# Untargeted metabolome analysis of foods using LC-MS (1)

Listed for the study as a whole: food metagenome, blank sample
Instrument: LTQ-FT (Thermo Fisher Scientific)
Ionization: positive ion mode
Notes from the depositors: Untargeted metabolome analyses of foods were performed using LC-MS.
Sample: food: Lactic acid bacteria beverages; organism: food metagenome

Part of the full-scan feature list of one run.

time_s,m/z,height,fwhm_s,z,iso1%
1776,575.311,1.7e4,7,-,-
1778,486.239,2.8e4,11,2,46
1778,557.040,2.4e4,17,-,-
1778,556.788,1.9e4,17,2,89
1778,615.574,1.7e4,15,2,51
1780,575.312,2.8e4,15,2,37
1782,553.260,1.8e4,62,-,-
1782,615.825,1.8e4,17,2,43
1782,327.712,1.6e4,8,-,-
1782,547.308,1.5e4,13,-,-
1784,435.249,2.1e4,9,2,32
1784,435.500,2.0e4,11,-,-
1786,516.526,2.4e4,24,-,-
1786,516.275,2.0e4,22,2,71
1786,534.547,1.9e4,11,2,52
1786,476.013,1.6e4,18,-,-
1786,475.762,1.5e4,28,2,49
1789,690.513,1.8e4,24,-,-
1791,691.278,2.0e4,12,2,64
1793,428.551,2.0e4,24,-,-
1793,613.816,1.7e4,9,-,-
1794,425.723,3.5e4,11,-,-
1794,528.734,1.4e4,13,2,51
1796,405.213,6.1e4,11,2,45
1796,809.419,3.5e4,11,1,44
1800,428.217,2.2e4,41,-,-
1800,641.821,1.5e4,45,1,29
1804,688.387,5.0e4,11,1,30
1804,777.398,2.9e4,13,1,33
1804,571.627,2.9e4,13,3,100
1815,648.687,1.9e4,11,-,-
1815,610.252,1.6e4,15,2,46
1819,618.276,2.8e4,35,3,86
1820,616.677,3.5e4,11,-,-
1820,770.092,3.2e4,13,2,47
1820,626.307,3.0e4,11,2,52
1820,616.076,2.9e4,15,-,-
1820,769.842,2.2e4,11,2,122
1820,613.809,2.0e4,15,-,-
1820,552.429,1.5e4,17,-,-
1822,616.277,3.9e4,13,-,-
1822,616.477,3.5e4,13,-,-
1822,690.522,2.1e4,21,-,-
1822,559.324,1.8e4,11,-,-
1822,789.163,1.6e4,21,-,-
1822,770.590,1.5e4,15,2,47
1824,613.800,1.9e4,21,-,-
1826,656.324,6.2e4,49,-,-
1828,463.592,4.5e4,12,3,57
1830,729.581,5.1e4,12,2,48
1830,583.866,5.0e4,12,-,-
1830,584.067,4.3e4,12,-,-
1830,729.330,4.0e4,12,2,105
1830,583.666,3.8e4,14,-,-
1830,584.267,2.8e4,8,-,-
1830,730.078,2.8e4,14,-,-
1832,657.328,1.8e4,41,-,-
1832,583.559,1.6e4,18,-,-
1832,639.823,1.5e4,14,2,40
1834,518.033,1.7e4,31,2,44
1836,551.656,6.4e4,10,-,-
1836,551.255,5.5e4,12,1,9
1836,551.857,4.9e4,10,-,-
1836,934.436,3.8e4,12,1,40
1836,918.086,1.4e4,10,3,85
1838,689.569,4.8e4,12,-,-
1838,483.245,2.5e4,12,2,53
1838,690.488,1.9e4,20,-,-
1838,613.770,1.8e4,16,-,-
1838,409.908,1.7e4,8,-,-
1844,613.792,1.7e4,13,-,-
1849,599.310,3.7e4,30,-,-
1849,599.059,3.1e4,28,2,79
1849,688.817,1.7e4,8,-,-
1849,518.535,1.6e4,21,-,-
1851,613.802,1.5e4,14,-,-
1853,502.737,4.8e4,24,2,40
1853,559.299,2.7e4,33,-,-
1853,708.800,2.0e4,10,2,62
1857,764.355,1.7e4,16,1,28
1859,402.218,1.8e4,10,-,-
1859,477.520,1.7e4,18,-,-
1861,518.033,6.6e4,38,2,61
1861,744.392,2.4e4,45,3,128
1861,651.492,1.8e4,8,-,-
1863,518.284,7.2e4,31,-,-
1863,690.375,3.1e4,41,3,119
1865,657.507,2.2e4,12,-,-
1865,644.278,2.1e4,12,2,65
1865,657.707,1.8e4,14,-,-
1865,635.816,1.5e4,8,-,-
1867,421.710,2.5e4,21,2,43
1867,690.491,2.0e4,27,-,-
1867,613.772,1.8e4,27,-,-
1869,625.297,3.4e4,15,-,-
1869,518.785,2.1e4,25,-,-
1869,692.975,1.8e4,27,3,113
1869,625.498,1.6e4,15,-,-
1871,625.097,2.5e4,13,-,-
1871,781.119,2.0e4,13,2,60
1871,447.885,1.8e4,11,3,90
1871,627.774,1.6e4,10,2,75
1871,780.866,1.4e4,10,-,-
1873,477.771,4.2e4,35,-,-
1873,636.358,3.7e4,39,3,76
1873,671.324,2.8e4,11,2,58
1873,478.022,1.8e4,39,-,-
1873,624.896,1.7e4,21,-,-
1875,391.284,1.5e4,133,-,-
1880,477.520,4.5e4,31,-,-
1880,559.049,2.7e4,17,-,-
1880,989.909,1.8e4,21,2,89
1882,340.684,4.4e4,13,2,29
1884,546.748,3.3e4,10,2,35
1884,935.426,2.8e4,11,2,89
1884,636.250,2.1e4,11,3,67
1886,386.685,5.4e4,12,2,34
1886,563.252,2.9e4,10,2,49
1886,855.350,2.3e4,15,1,37
1886,772.363,2.3e4,12,1,34
1888,443.892,1.5e4,16,-,-
1890,577.271,1.5e4,12,1,32
1896,1161.563,1.5e4,12,-,-
1902,509.272,2.4e4,11,-,-
1906,510.251,5.3e4,50,3,85
1906,559.043,3.3e4,42,-,-
1906,618.277,2.5e4,11,-,-
1906,789.123,1.8e4,13,-,-
1906,592.806,1.7e4,13,2,75
1906,636.358,1.6e4,25,-,-
1906,552.393,1.5e4,8,-,-
1908,491.907,6.5e4,13,3,68
1908,482.575,4.4e4,13,3,58
1908,443.884,3.4e4,7,3,86
1908,558.792,3.2e4,31,2,69
1908,690.506,3.0e4,37,-,-
1908,360.841,2.5e4,14,3,63
1908,789.145,2.2e4,24,-,-
1909,613.786,3.0e4,37,-,-
1909,489.255,1.5e4,16,-,-
1911,333.171,5.0e4,13,2,21
1911,1004.467,2.3e4,9,1,40
1911,765.373,2.2e4,16,2,54
1911,333.419,1.7e4,11,-,-
1911,563.832,1.7e4,171,-,-
1911,1380.961,1.5e4,42,-,-
1913,635.817,3.2e4,13,2,68
1913,690.514,3.0e4,11,-,-
1913,764.873,3.0e4,24,2,50
1913,692.286,1.9e4,11,2,46
1913,420.697,1.7e4,11,-,-
1914,690.490,2.6e4,16,-,-
1914,789.131,2.0e4,22,-,-
1914,510.920,1.8e4,40,-,-
1914,552.399,1.8e4,31,-,-
1916,613.773,2.5e4,31,-,-
1916,604.291,1.5e4,13,3,116
1918,690.478,1.9e4,18,-,-
1918,613.761,1.7e4,14,-,-
1918,789.113,1.5e4,14,-,-
1921,690.703,1.9e4,16,3,82
1923,518.530,2.8e4,31,2,33
1923,496.255,1.9e4,14,-,-
1925,518.781,1.7e4,33,-,-
1927,485.903,1.5e4,20,3,78
1929,461.896,5.5e4,14,3,69
1929,647.324,2.0e4,25,1,31
1930,618.345,5.0e4,12,1,26
1930,421.711,4.4e4,13,2,40
1930,550.273,2.4e4,14,3,97
1932,989.910,2.5e4,13,2,91
1932,478.017,2.3e4,27,-,-
1932,947.917,2.1e4,26,2,91
1932,636.685,2.0e4,37,3,127
1934,477.766,2.6e4,34,2,52
1934,844.362,2.1e4,17,2,92
1936,832.346,2.7e4,17,1,34
1938,635.816,2.7e4,14,2,71
1940,530.283,4.6e4,14,2,43
1942,1104.603,1.9e4,16,1,61
1942,443.893,1.7e4,12,-,-
1944,612.315,2.4e4,14,1,29
1944,510.586,2.1e4,18,-,-
1944,340.684,1.7e4,12,2,63
1946,496.255,3.7e4,14,3,72
1948,926.911,7.3e4,12,2,85
1954,613.797,1.7e4,23,-,-
1956,413.141,2.4e4,11,-,-
1956,690.513,2.2e4,22,-,-
1956,789.146,1.7e4,13,-,-
1957,623.267,2.5e4,23,1,31
1959,558.297,4.4e4,15,3,97
1961,442.238,1.7e4,13,3,70
1961,518.530,1.5e4,11,-,-
1963,314.710,1.6e4,7,-,-
1965,670.293,3.6e4,21,1,21
1967,461.896,3.7e4,13,3,50
1967,660.848,3.4e4,10,2,49
1967,314.711,3.2e4,12,2,22
1967,628.414,3.1e4,14,1,36
